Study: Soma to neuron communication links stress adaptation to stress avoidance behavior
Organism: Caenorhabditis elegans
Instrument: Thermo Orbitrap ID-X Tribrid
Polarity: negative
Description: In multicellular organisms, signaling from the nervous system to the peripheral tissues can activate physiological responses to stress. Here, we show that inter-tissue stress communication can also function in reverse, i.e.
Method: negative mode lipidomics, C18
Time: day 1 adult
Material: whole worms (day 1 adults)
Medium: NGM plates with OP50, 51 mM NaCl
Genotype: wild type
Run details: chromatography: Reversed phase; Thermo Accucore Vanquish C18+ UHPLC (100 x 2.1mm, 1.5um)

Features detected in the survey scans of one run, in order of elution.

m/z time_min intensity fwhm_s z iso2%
499.2546 10.21 5.4e4 49 - -
483.3689 10.21 5.4e4 113 - -
779.4856 10.23 2.0e5 8 1 -
934.5783 10.23 1.2e5 12 1 -
838.5592 10.23 1.0e5 9 1 -
1422.9825 10.23 7.0e4 6 - -
705.4729 10.26 2.8e5 9 1 -
702.4737 10.26 2.0e5 8 - -
722.4641 10.26 1.7e5 12 1 -
410.3636 10.26 7.5e4 8 - -
724.5138 10.26 6.8e4 11 - -
483.3324 10.26 6.7e4 131 - -
314.0099 10.26 6.0e4 50 - -
258.1063 10.26 5.7e4 81 - -
707.4898 10.28 1.1e5 9 1 -
781.5028 10.28 9.8e4 14 1 -
591.3385 10.28 6.6e4 131 - -
695.4447 10.28 6.3e4 8 - -
469.2440 10.28 5.2e4 79 - -
816.5538 10.31 2.0e5 11 1 -
861.5487 10.31 1.5e5 11 1 -
836.5428 10.31 6.2e4 8 - -
754.5375 10.34 5.8e4 8 - -
786.5282 10.36 4.7e5 9 1 13
897.5486 10.36 1.8e5 8 1 -
253.1444 10.36 1.8e5 368 - -
685.4806 10.36 1.3e5 9 - -
748.5126 10.36 1.3e5 11 1 -
555.3834 10.36 1.1e5 6 - -
716.5220 10.36 5.2e4 8 - -
724.4916 10.41 3.7e5 9 1 -
313.0784 10.41 2.6e5 9 - -
297.0471 10.41 1.1e5 8 - -
791.5913 10.41 9.1e4 6 - -
866.6460 10.41 7.2e4 9 - -
465.4310 10.44 7.1e4 11 - -
869.5637 10.44 6.8e4 6 - -
409.3320 10.44 5.8e4 204 - -
948.5935 10.46 2.7e5 12 1 15
760.5127 10.46 2.4e5 9 1 -
